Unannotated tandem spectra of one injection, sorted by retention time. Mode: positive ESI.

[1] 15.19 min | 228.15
55.0525 0.81
57.0684 0.59
67.0532 0.40
77.0359 0.72
77.0396 0.40
79.0523 0.54
81.0683 0.61
83.0482 0.38
91.0527 1.00
93.0690 0.86
93.0731 0.41
95.0855 0.48
105.0673 0.97
107.0465 0.36
111.0439 0.36
119.0807 0.66
119.0838 0.58
119.0869 0.40
121.0635 0.36
129.0675 0.37
131.0832 0.51
133.0984 0.40
143.0837 0.39
145.1008 0.40
147.1149 0.35
155.0708 0.40
157.0964 0.42
159.1158 0.35

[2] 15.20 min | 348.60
57.0684 0.04
70.0623 0.03
70.0647 0.04
88.0703 0.03
88.0742 0.04
88.0782 0.03
98.9808 0.03
102.0900 0.03
106.0784 0.03
106.0828 0.05
107.0857 0.03
164.9192 0.03
203.0476 0.02
210.1031 0.04
210.1072 0.04
296.2943 0.04
296.2991 0.03
310.3514 0.03
312.3206 0.07
312.3256 0.08
313.3287 0.02
327.0710 0.03
330.3364 1.00
331.3348 0.21
331.3476 0.12
331.3578 0.04
332.3423 0.02
332.3475 0.02

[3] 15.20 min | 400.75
140.0655 0.02
140.0704 0.02
152.0665 0.05
164.9156 0.06
164.9228 0.03
164.9264 0.03
181.0935 0.03
269.1410 0.05
269.1479 0.07
324.1504 0.02
371.2135 0.02
371.2189 0.02
385.2872 0.14
385.2955 0.11
385.3010 0.10
386.2853 0.03
386.2909 0.03
386.3019 0.03
393.2054 0.03
398.2264 1.00
399.1794 0.03
399.1991 0.02
399.2075 0.03
399.2299 0.17
399.2440 0.06
399.2496 0.03

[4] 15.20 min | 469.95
142.9326 0.41
142.9360 0.40
142.9393 0.52
164.9192 0.64
164.9246 0.48
367.2805 0.54
443.1950 0.45
443.2009 0.61
443.2098 0.59
443.2245 0.37
448.2660 0.36
449.2503 0.41
459.1711 1.00
459.1831 0.74
459.1891 0.81
460.1854 0.34
461.1706 0.38
463.2350 0.37
465.2797 0.36

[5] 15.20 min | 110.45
51.0221 0.06
53.0380 0.05
55.0525 0.14
57.0323 0.03
57.0684 0.03
58.0642 1.00
59.0665 0.04
59.0719 0.31
59.0752 0.11
62.9275 0.36
64.9265 0.08
65.0374 0.08
66.0329 0.05
67.0532 0.15
69.0438 0.06
69.0671 0.04
69.0694 0.04
70.0635 0.03
77.0371 0.12
79.0523 0.09
80.9710 0.12
91.0514 0.05
91.0540 0.06
93.0433 0.11
95.0842 0.03
96.0806 0.03
103.9537 0.04
103.9565 0.04

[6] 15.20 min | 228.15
55.0514 0.75
57.0684 0.43
67.0509 0.48
77.0346 0.43
77.0371 0.48
79.0511 0.55
79.0536 0.42
79.0561 0.41
81.0670 0.55
81.0695 0.47
83.0469 0.40
91.0487 0.41
91.0527 0.67
93.0663 0.93
93.0690 1.00
95.0828 0.59
95.0855 0.38
105.0659 0.61
105.0702 0.60
107.0828 0.45
111.0379 0.36
111.0424 0.42
119.0838 0.44
131.0816 0.47
133.0984 0.46
145.1008 0.44
155.0673 0.39
159.1158 0.42

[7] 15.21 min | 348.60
57.0684 0.07
70.0635 0.06
88.0729 0.08
88.0755 0.09
98.9836 0.06
106.0842 0.06
107.0813 0.04
109.0983 0.05
164.9192 0.05
164.9264 0.06
203.0476 0.04
203.0536 0.05
210.1072 0.04
210.1112 0.04
296.2870 0.05
296.2943 0.09
296.3039 0.06
297.3003 0.04
312.3206 0.07
312.3256 0.07
312.3331 0.05
326.9594 0.04
327.0761 0.05
330.3160 0.07
330.3390 1.00
331.3374 0.23
331.3425 0.22
332.3475 0.05

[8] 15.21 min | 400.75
140.0655 0.03
152.0647 0.05
164.9138 0.03
164.9228 0.03
181.0916 0.04
269.1456 0.08
385.2899 0.12
386.2936 0.04
398.2236 1.00
398.2516 0.04
399.1823 0.03
399.2243 0.15

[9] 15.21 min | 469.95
142.9360 0.43
164.9174 0.57
164.9228 0.51
164.9301 0.38
367.2778 0.55
367.2832 0.48
441.2230 0.36
441.2879 0.31
443.2009 0.62
443.2068 0.68
443.2127 0.51
443.2334 0.40
443.2452 0.37
447.2322 0.35
448.2719 0.43
455.3168 0.41
457.2539 0.32
457.2599 0.41
459.1771 1.00
459.1891 0.69
459.2132 0.33
463.2229 0.37

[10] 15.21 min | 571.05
164.9156 0.18
164.9192 0.14
511.2599 0.14
511.3329 0.14
513.3093 0.17
513.3188 0.16
515.2927 0.16
515.3054 0.14
516.2905 0.14
519.1749 1.00
519.1877 0.68
519.2005 0.22
520.1638 0.15
520.1766 0.30
520.1862 0.25
521.1728 0.37
521.1792 0.20
521.1856 0.19
523.2965 0.14
527.2507 0.16
527.3312 0.20
529.2640 0.16
531.2617 0.19
533.2827 0.19
535.2296 0.23
535.2360 0.14
535.2458 0.19
539.2871 0.14

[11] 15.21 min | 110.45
51.0211 0.06
53.0370 0.03
55.0525 0.12
58.0642 1.00
59.0719 0.28
62.9275 0.29
62.9609 0.03
64.9242 0.08
64.9287 0.04
65.0374 0.09
66.0317 0.04
66.0340 0.04
67.0532 0.10
69.0426 0.05
69.0694 0.03
70.0635 0.03
77.0371 0.13
79.0523 0.10
80.0452 0.03
80.9710 0.11
81.0658 0.03
81.0683 0.03
91.0527 0.10
91.0554 0.05
93.0447 0.09
93.0474 0.08
103.9537 0.03
103.9565 0.03

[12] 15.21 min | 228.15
55.0525 0.79
57.0694 0.45
59.0482 0.42
67.0509 0.50
67.0543 0.59
77.0359 0.71
77.0383 0.67
79.0536 0.53
81.0683 0.52
83.0469 0.51
91.0487 0.44
91.0514 1.00
91.0540 0.68
93.0690 0.91
95.0814 0.51
95.0842 0.56
105.0659 0.63
105.0702 0.59
107.0479 0.41
107.0828 0.46
109.0983 0.67
119.0838 0.60
121.0651 0.47
121.1006 0.42
131.0816 0.58
145.0974 0.45
145.1008 0.54
159.1158 0.40

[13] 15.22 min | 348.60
57.0662 0.05
57.0694 0.05
88.0729 0.05
88.0755 0.07
98.9850 0.06
106.0828 0.07
106.0857 0.05
159.1158 0.05
164.9174 0.06
203.0516 0.06
210.1051 0.05
210.1092 0.05
296.2870 0.10
296.2918 0.14
296.2967 0.09
296.3015 0.06
312.3182 0.05
312.3232 0.08
326.9594 0.05
327.0711 0.06
327.0787 0.07
330.3339 1.00
330.3390 0.89
331.3221 0.05
331.3323 0.14
331.3374 0.23
331.3476 0.11
341.3547 0.06

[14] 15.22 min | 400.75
140.0671 0.04
152.0613 0.04
152.0647 0.06
164.9174 0.06
164.9211 0.03
181.0897 0.04
181.0973 0.03
185.1320 0.02
269.1387 0.04
269.1457 0.07
269.1548 0.04
371.2163 0.02
373.2069 0.03
381.2391 0.02
385.2845 0.10
385.2982 0.08
385.3038 0.06
385.3093 0.03
386.2854 0.03
386.2909 0.03
386.2964 0.02
398.2040 0.04
398.2264 1.00
398.2489 0.05
399.1711 0.03
399.1795 0.02
399.2188 0.13
399.2328 0.18

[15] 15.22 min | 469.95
142.9377 0.35
164.9156 0.72
164.9193 0.83
367.2752 0.38
433.2682 0.36
441.2260 0.36
443.1980 0.93
443.2039 0.61
443.2187 0.50
443.2335 0.67
443.2393 0.38
445.2425 0.36
451.2819 0.43
455.3048 0.36
457.2479 0.42
459.1621 0.39
459.1711 0.74
459.1771 1.00
459.1982 0.38
467.2592 0.37

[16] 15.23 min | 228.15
55.0514 0.64
55.0535 0.48
57.0673 0.43
67.0532 0.42
69.0683 0.35
77.0359 0.91
79.0511 0.51
81.0683 0.39
83.0495 0.37
91.0527 0.76
93.0677 1.00
95.0828 0.51
105.0673 0.62
105.0702 0.66
107.0465 0.42
107.0813 0.41
107.0842 0.63
111.0424 0.35
119.0807 0.44
119.0838 0.77
121.0635 0.33
129.0691 0.33
133.0984 0.52
143.0837 0.49
145.1008 0.46
155.0690 0.33
165.0491 0.38
165.0563 0.34

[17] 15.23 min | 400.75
57.0684 0.06
105.0688 0.04
140.0655 0.05
152.0647 0.07
164.9174 0.08
164.9229 0.06
164.9265 0.05
269.1411 0.09
269.1457 0.09
269.1502 0.08
269.1572 0.05
283.2594 0.04
327.0787 0.04
385.2762 0.04
385.2872 0.09
385.2928 0.08
385.3010 0.04
390.2908 0.04
398.2180 0.67
398.2264 1.00
398.2517 0.06
399.1823 0.05
399.2104 0.06
399.2216 0.15
399.2300 0.16
399.2356 0.12
399.2412 0.13
399.2496 0.05

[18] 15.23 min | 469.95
142.9360 0.34
164.9156 0.65
180.8895 0.44
443.2068 0.71
449.2652 0.43
459.1741 1.00
460.1884 0.35
465.2616 0.34
467.2258 0.40

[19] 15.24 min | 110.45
51.0221 0.05
53.0371 0.05
55.0181 0.03
55.0536 0.12
58.0643 1.00
59.0666 0.04
59.0720 0.26
62.9265 0.24
62.9599 0.03
64.9254 0.09
64.9277 0.04
65.0363 0.11
66.0329 0.03
67.0532 0.14
69.0415 0.05
69.0672 0.03
70.0636 0.03
77.0359 0.12
77.0421 0.03
79.0511 0.07
79.0536 0.07
80.9711 0.11
81.0684 0.03
91.0514 0.08
91.0541 0.07
93.0420 0.11
103.9509 0.03
103.9538 0.04

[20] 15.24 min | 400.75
95.0842 0.04
119.0808 0.04
121.0992 0.04
140.0656 0.07
140.0689 0.04
152.0614 0.05
152.0649 0.06
152.0683 0.05
164.9176 0.08
164.9212 0.06
186.9090 0.04
269.1389 0.06
269.1505 0.11
372.3426 0.04
372.3534 0.04
374.3634 0.06
379.2356 0.04
385.2352 0.04
385.2876 0.07
385.3013 0.06
397.2413 0.04
398.2268 1.00
399.1882 0.04
399.2107 0.05
399.2219 0.15
399.2275 0.14
399.2331 0.18
399.2387 0.12

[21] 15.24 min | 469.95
164.9158 0.49
164.9194 0.63
180.8934 0.28
439.2411 0.32
443.1924 0.50
443.2072 0.75
443.2190 0.35
443.2427 0.38
443.2663 0.35
448.2634 0.30
448.2723 0.30
451.2823 0.29
453.2975 0.31
459.1655 0.38
459.1745 0.91
459.1835 1.00
459.1925 0.44
459.2858 0.28
463.2384 0.34
467.2686 0.31

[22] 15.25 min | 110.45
51.0221 0.07
53.0371 0.04
53.0401 0.04
55.0525 0.16
57.0313 0.03
57.0673 0.03
58.0643 1.00
59.0677 0.05
59.0709 0.27
62.9287 0.23
64.9254 0.08
65.0363 0.10
65.0386 0.08
66.0318 0.05
67.0532 0.17
67.0578 0.03
69.0427 0.06
69.0683 0.04
77.0359 0.12
77.0409 0.06
79.0524 0.10
80.0478 0.03
80.9723 0.10
81.0696 0.04
91.0528 0.09
93.0434 0.10
98.9836 0.03
103.9552 0.03

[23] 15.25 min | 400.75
133.0985 0.07
140.0689 0.08
152.0666 0.11
152.0701 0.08
164.9122 0.06
164.9194 0.15
181.0917 0.07
269.1413 0.08
269.1482 0.12
327.0789 0.09
369.1261 0.07
374.3607 0.07
375.2385 0.06
385.1801 0.09
385.2793 0.07
385.2903 0.15
385.2986 0.07
397.2385 0.06
398.2128 0.30
398.2268 1.00
398.2324 0.73
398.2464 0.21
399.1854 0.08
399.2079 0.07
399.2219 0.17
399.2275 0.15
399.2331 0.19
399.2471 0.09

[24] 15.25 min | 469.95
164.9122 0.24
164.9158 0.32
164.9194 0.30
439.2500 0.31
443.2072 0.59
443.2161 0.40
443.2220 0.32
451.2137 0.28
451.2763 0.25
453.2975 0.27
453.3065 0.23
459.1625 0.28
459.1745 1.00
459.1865 0.54
461.2856 0.24
463.2777 0.24

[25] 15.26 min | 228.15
55.0525 0.60
55.0546 0.50
57.0684 0.61
67.0521 0.42
69.0683 0.31
71.0836 0.31
77.0384 0.67
79.0524 0.56
81.0671 0.53
81.0708 0.40
91.0527 0.65
93.0691 1.00
95.0828 0.43
95.0869 0.39
105.0674 0.63
107.0465 0.31
107.0814 0.38
111.0410 0.34
119.0793 0.39
119.0823 0.51
133.1000 0.31
143.0871 0.40
145.0957 0.32
155.0656 0.32
159.1158 0.31
165.0527 0.31
215.1242 0.32
224.1257 0.31

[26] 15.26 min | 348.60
98.9808 0.20
98.9864 0.21
131.0849 0.14
164.9175 0.12
164.9247 0.12
173.1279 0.11
203.0457 0.11
210.1073 0.15
210.1113 0.16
296.2847 0.18
296.2920 0.31
296.2968 0.18
310.3442 0.11
310.3541 0.14
326.9646 0.12
327.0763 0.14
327.0839 0.15
329.2047 0.11
330.3213 0.18
330.3340 1.00
330.3417 0.76
330.3519 0.17
331.3324 0.15
331.3401 0.19
331.3452 0.15
341.3444 0.11
341.3496 0.11
341.3548 0.21

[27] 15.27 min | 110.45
51.0221 0.06
53.0360 0.03
55.0160 0.03
55.0525 0.15
57.0323 0.03
58.0642 1.00
59.0720 0.25
62.9287 0.29
62.9610 0.03
64.9242 0.08
65.0374 0.11
66.0318 0.05
67.0509 0.11
67.0532 0.10
69.0426 0.04
69.0671 0.04
69.0695 0.03
77.0347 0.08
77.0371 0.11
79.0536 0.11
79.0561 0.04
80.9710 0.12
81.0683 0.04
86.0948 0.03
91.0527 0.08
93.0433 0.09
103.9509 0.04
103.9537 0.03

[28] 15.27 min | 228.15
55.0525 0.54
55.0546 0.59
57.0684 0.56
58.0632 0.40
67.0509 0.38
77.0384 0.67
79.0511 0.43
79.0536 0.48
81.0683 0.56
91.0527 0.77
93.0677 1.00
95.0828 0.40
105.0659 0.55
105.0688 0.66
107.0480 0.39
107.0509 0.35
107.0828 0.35
109.0998 0.42
119.0854 0.51
121.0620 0.43
129.0676 0.35
133.0968 0.34
133.1000 0.41
141.0691 0.34
143.0821 0.47
145.0974 0.37
145.1008 0.41
155.0726 0.37

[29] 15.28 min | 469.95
164.9139 0.45
164.9211 0.62
443.1982 0.62
443.2041 0.82
443.2100 0.89
443.2159 0.79
443.2366 0.37
443.2691 0.43
448.2692 0.38
455.2750 0.43
455.3230 0.33
457.2781 0.34
459.1623 0.41
459.1743 1.00
459.1833 0.93
459.1923 0.57
460.1735 0.31
465.2678 0.39
465.2950 0.31
467.2684 0.33
467.3140 0.35

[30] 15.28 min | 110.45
51.0211 0.06
51.0231 0.04
53.0381 0.03
55.0535 0.13
56.0475 0.03
57.0673 0.03
58.0642 1.00
59.0719 0.25
62.9275 0.33
62.9609 0.04
64.9253 0.08
65.0374 0.12
66.0306 0.04
66.0340 0.04
67.0532 0.10
69.0426 0.04
70.0635 0.03
77.0371 0.13
79.0511 0.08
79.0536 0.08
80.9697 0.08
80.9723 0.12
80.9761 0.05
91.0527 0.07
91.0554 0.06
93.0433 0.11
93.0501 0.03
103.9537 0.04

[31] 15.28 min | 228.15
55.0525 0.90
57.0662 0.54
57.0684 1.00
58.0642 0.43
67.0532 0.47
69.0683 0.57
77.0346 0.73
77.0371 0.66
79.0536 0.61
81.0683 0.63
91.0527 0.86
93.0650 0.60
93.0677 0.82
95.0842 0.46
105.0673 0.76
105.0702 0.73
107.0857 0.64
109.0983 0.39
109.1027 0.42
119.0838 0.78
121.0636 0.39
121.0991 0.41
129.0659 0.42
131.0833 0.39
133.0984 0.41
145.0991 0.49
159.1176 0.38
215.1262 0.41

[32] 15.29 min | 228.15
55.0535 0.90
57.0673 0.70
57.0705 0.57
67.0532 0.80
69.0671 0.46
77.0359 0.73
77.0383 0.49
79.0523 0.53
81.0670 0.74
81.0708 0.44
83.0457 0.43
91.0487 0.52
91.0540 0.82
93.0677 1.00
95.0814 0.47
95.0855 0.86
105.0673 0.67
107.0465 0.46
107.0828 0.58
109.0998 0.56
119.0838 0.63
121.0620 0.59
121.1006 0.45
131.0849 0.52
133.1000 0.66
145.0974 0.40
155.0690 0.46
215.1242 0.39

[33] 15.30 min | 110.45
51.0211 0.07
51.0241 0.04
53.0381 0.04
55.0525 0.17
57.0705 0.04
58.0642 1.00
59.0720 0.34
62.9264 0.29
62.9598 0.03
62.9621 0.05
64.9231 0.06
64.9254 0.09
65.0374 0.09
66.0329 0.04
67.0521 0.13
69.0438 0.05
69.0683 0.04
77.0371 0.14
79.0536 0.11
80.9710 0.12
81.0671 0.04
86.0949 0.03
91.0527 0.07
93.0406 0.08
93.0447 0.10
93.0488 0.03
103.9523 0.03
103.9552 0.03

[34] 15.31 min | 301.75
57.0673 0.63
69.0660 0.68
91.0514 0.62
91.0541 0.63
93.0664 0.57
105.0674 0.59
105.0703 0.54
106.0640 0.51
119.0839 0.97
121.0976 0.57
123.1126 0.54
131.0849 0.51
133.1017 0.53
145.1008 0.58
161.0946 0.74
161.0982 0.52
164.9193 1.00
164.9247 0.58
164.9283 0.67
171.1131 0.63
173.0947 0.55
183.1187 0.59
212.2350 0.67
215.0748 0.53
215.0789 0.88
227.1390 0.55
299.1696 0.75
299.1793 0.87

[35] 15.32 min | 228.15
55.0525 0.83
57.0663 0.54
57.0684 1.00
67.0509 0.48
67.0532 0.44
69.0683 0.35
71.0848 0.40
77.0371 0.79
79.0524 0.59
81.0671 0.56
81.0696 0.57
91.0514 0.94
93.0664 0.80
95.0815 0.55
105.0659 0.74
105.0703 0.70
107.0799 0.39
107.0857 0.39
109.0969 0.41
109.0998 0.41
117.0688 0.42
119.0793 0.41
119.0823 0.68
131.0833 0.39
133.0984 0.49
143.0838 0.36
145.0975 0.37
215.1222 0.36

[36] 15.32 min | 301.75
69.0671 0.44
91.0501 0.51
91.0527 1.00
91.0568 0.48
95.0815 0.55
105.0674 0.52
107.0799 0.96
107.0828 0.49
119.0885 0.49
121.1007 0.44
133.0984 0.59
133.1017 0.49
145.0991 0.45
157.0983 0.48
159.1123 0.46
161.0946 0.76
164.9175 0.84
164.9211 0.55
164.9265 0.49
183.1130 0.45
187.0797 0.47
187.0836 0.76
212.2309 0.46
213.1276 0.53
215.0789 0.47
299.1721 0.51
299.1769 0.71
299.2012 0.61

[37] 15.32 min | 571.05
164.9211 0.22
511.2983 0.21
513.3350 0.29
515.2866 0.27
515.2929 0.30
515.3025 0.28
515.3089 0.21
517.3089 0.35
519.1880 0.24
525.3219 0.27
527.2639 0.21
527.2993 0.22
527.3218 0.22
529.2610 0.24
529.2772 0.21
531.2588 1.00
531.2685 0.50
531.2782 0.41
531.2879 0.24
532.2623 0.22
535.2363 0.24
539.2874 0.23
543.3276 0.25
547.2285 0.62
547.2350 0.43
547.2416 0.37
547.2482 0.37
548.2239 0.29

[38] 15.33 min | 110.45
51.0211 0.06
53.0371 0.04
55.0171 0.03
55.0525 0.12
55.0567 0.03
57.0684 0.03
58.0643 1.00
59.0720 0.25
62.9276 0.33
62.9610 0.04
64.9254 0.06
65.0385 0.08
66.0318 0.03
66.0341 0.03
67.0521 0.10
69.0427 0.04
77.0359 0.12
79.0524 0.07
79.0574 0.04
80.0490 0.03
80.9711 0.11
86.0936 0.03
91.0528 0.06
91.0555 0.04
93.0434 0.09
98.9794 0.03
103.9523 0.03
103.9552 0.03

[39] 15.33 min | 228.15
55.0535 0.86
57.0695 1.00
57.0716 0.40
67.0509 0.65
67.0544 0.59
69.0672 0.40
71.0837 0.49
77.0359 0.45
77.0384 0.86
79.0499 0.40
79.0524 0.84
81.0684 0.75
91.0514 0.77
93.0664 0.80
95.0856 0.60
98.9822 0.39
105.0674 0.69
107.0829 0.45
109.0999 0.50
119.0824 0.56
119.0854 0.54
120.0540 0.38
121.0621 0.39
121.0976 0.41
131.0817 0.47
133.0985 0.45
145.0975 0.39
165.0528 0.41

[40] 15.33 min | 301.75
57.0684 0.59
91.0488 0.57
91.0514 0.89
91.0541 0.96
93.0650 0.61
105.0703 0.66
109.0999 0.77
119.0808 0.61
123.1126 0.70
131.0833 1.00
157.1036 0.61
161.0929 0.61
164.9176 0.83
164.9212 0.91
164.9248 0.98
164.9284 0.69
164.9320 0.63
186.9070 0.82
187.0856 0.77
187.0894 0.56
212.2350 0.61
215.0770 0.66
215.0811 0.69
241.0971 0.59
299.1697 0.61
299.1770 0.64
299.1819 0.64
299.1989 0.83

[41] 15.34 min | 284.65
55.0504 0.39
55.0535 0.74
57.0673 1.00
67.0521 0.43
69.0683 0.52
71.0837 0.69
81.0684 0.67
81.0709 0.53
95.0815 0.54
105.0674 0.51
107.0814 0.39
109.0940 0.34
109.0969 0.52
109.0999 0.52
109.1028 0.37
119.0808 0.36
121.0961 0.36
123.1126 0.36
123.1158 0.44
133.1001 0.34
135.1127 0.34
141.1259 0.75
141.1292 0.36
164.9194 0.40
201.0424 0.76
201.0484 0.44
279.0908 0.50
279.0955 0.41

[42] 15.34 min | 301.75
55.0535 0.43
57.0663 0.43
57.0695 0.45
91.0528 1.00
91.0568 0.52
95.0856 0.48
107.0829 0.48
109.0984 0.45
119.0839 0.52
121.0945 0.53
121.0992 0.51
135.1110 0.45
143.0838 0.48
145.0958 0.49
159.1141 0.55
161.0965 0.84
164.9176 0.67
164.9212 0.66
164.9302 0.50
201.1240 0.46
207.1106 0.47
211.1076 0.53
212.2391 0.44
215.0811 0.54
297.1820 0.45
299.1770 0.63
299.1940 0.46
299.1989 0.60

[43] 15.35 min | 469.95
164.9176 0.57
311.0817 0.27
355.0730 0.25
443.2013 0.65
443.2220 0.51
445.2547 0.35
448.2723 0.29
449.2686 0.27
455.2722 0.33
459.1805 0.83
465.2983 0.26
467.2019 1.00

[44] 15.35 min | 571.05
164.9176 0.15
513.2906 0.12
515.2803 0.12
515.3090 0.12
519.1754 0.11
521.2886 0.15
525.3027 0.13
527.2704 0.11
527.3188 0.13
529.3161 0.13
531.2622 1.00
531.2978 0.23
532.2625 0.24
532.2755 0.25
533.2540 0.14
535.2333 0.12
541.2944 0.13
543.2917 0.11
543.3311 0.15
547.2286 0.77
548.2438 0.28
549.2336 0.18
563.2149 0.23

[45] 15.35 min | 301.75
55.0556 0.45
57.0652 0.47
57.0684 0.45
58.0632 0.45
69.0683 0.62
91.0527 0.85
93.0691 0.52
105.0645 0.48
105.0674 0.49
107.0828 0.88
109.0969 0.46
119.0823 1.00
121.0991 0.45
121.1022 0.45
129.0676 0.45
131.0801 0.50
133.0984 0.60
133.1017 0.45
159.0786 0.45
164.9157 0.49
164.9211 0.50
164.9247 0.58
181.0954 0.45
209.1296 0.49
212.2329 0.59
299.1720 0.48
299.1987 0.88
299.2060 0.56

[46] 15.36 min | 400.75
57.0673 0.37
81.0696 0.38
123.1126 0.53
145.1008 0.36
147.1167 0.41
164.9175 0.85
164.9211 1.00
164.9247 0.76
283.2595 0.39
283.2689 0.35
327.0763 0.37
372.3370 0.41
375.1894 0.38
377.1906 0.46
381.2255 0.41
385.2323 0.37
385.2405 0.41
385.2874 0.52
385.2929 0.41
387.2518 0.40
397.2439 0.36
398.2182 0.38
398.2266 0.40
398.2350 0.36
399.1768 0.41
399.1824 0.44
399.1909 0.42
399.2245 0.41

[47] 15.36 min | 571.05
164.9175 0.11
164.9247 0.07
513.3222 0.06
515.2993 0.09
515.3152 0.06
519.1848 0.06
523.3128 0.07
525.3154 0.05
527.3315 0.06
529.2771 0.06
531.2587 1.00
531.2878 0.11
532.2655 0.28
533.2603 0.10
533.2732 0.09
535.2330 0.09
539.3004 0.06
547.2317 0.89
548.2403 0.18
549.2334 0.18
563.2014 0.13
565.2087 0.06
569.2676 0.06

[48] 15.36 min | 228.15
55.0504 0.45
55.0525 0.91
55.0546 0.81
57.0684 0.94
57.0716 0.44
67.0532 0.51
69.0683 0.44
77.0371 1.00
79.0524 0.81
81.0671 0.62
81.0708 0.54
91.0514 0.58
91.0541 0.59
93.0677 0.79
95.0828 0.43
105.0645 0.59
105.0688 0.69
107.0465 0.51
119.0823 0.88
121.0636 0.37
121.0991 0.38
133.1000 0.58
165.0527 0.47
165.0563 0.37
197.1284 0.39
214.2110 0.44
214.2151 0.38
214.2192 0.44

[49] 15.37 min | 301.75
55.0546 0.60
57.0673 0.58
67.0498 0.48
67.0544 0.49
69.0683 0.48
91.0501 0.68
91.0554 0.72
95.0815 0.48
95.0856 0.50
105.0645 0.54
105.0688 0.50
107.0843 0.90
109.0998 0.54
121.1007 0.52
131.0817 0.55
133.0984 0.54
161.0910 0.50
161.0946 0.53
164.9211 1.00
164.9283 0.63
164.9319 0.54
169.0954 0.52
183.1129 0.54
183.1186 0.52
215.0769 0.64
297.1819 0.55
299.2011 0.64
299.2060 0.55

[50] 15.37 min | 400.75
57.0673 0.32
81.0671 0.37
89.0558 0.36
107.0799 0.39
109.0954 0.40
109.0984 0.58
121.1007 0.42
131.0833 0.33
164.9157 1.00
164.9193 0.99
164.9265 0.60
164.9319 0.34
171.1094 0.35
180.9009 0.36
283.2642 0.52
327.0712 0.45
327.0788 0.54
372.3397 0.39
372.3532 0.34
377.2097 0.32
377.2179 0.33
383.2510 0.40
385.2323 0.34
385.2378 0.35
398.2210 0.66
398.2294 0.38
399.1712 0.34
399.1880 0.52

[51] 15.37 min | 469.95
164.9139 0.41
164.9247 0.47
198.9597 0.30
344.2867 0.36
355.0755 0.43
389.3431 0.41
443.2040 0.67
443.2484 0.42
445.2960 0.32
447.3482 0.48
451.2105 0.29
451.2791 0.30
459.1803 0.82
461.2281 0.34
461.2824 0.36
465.2557 0.29
467.2077 1.00
468.2096 0.45

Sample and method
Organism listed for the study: Water
Material: river water passive sampler extract
Method: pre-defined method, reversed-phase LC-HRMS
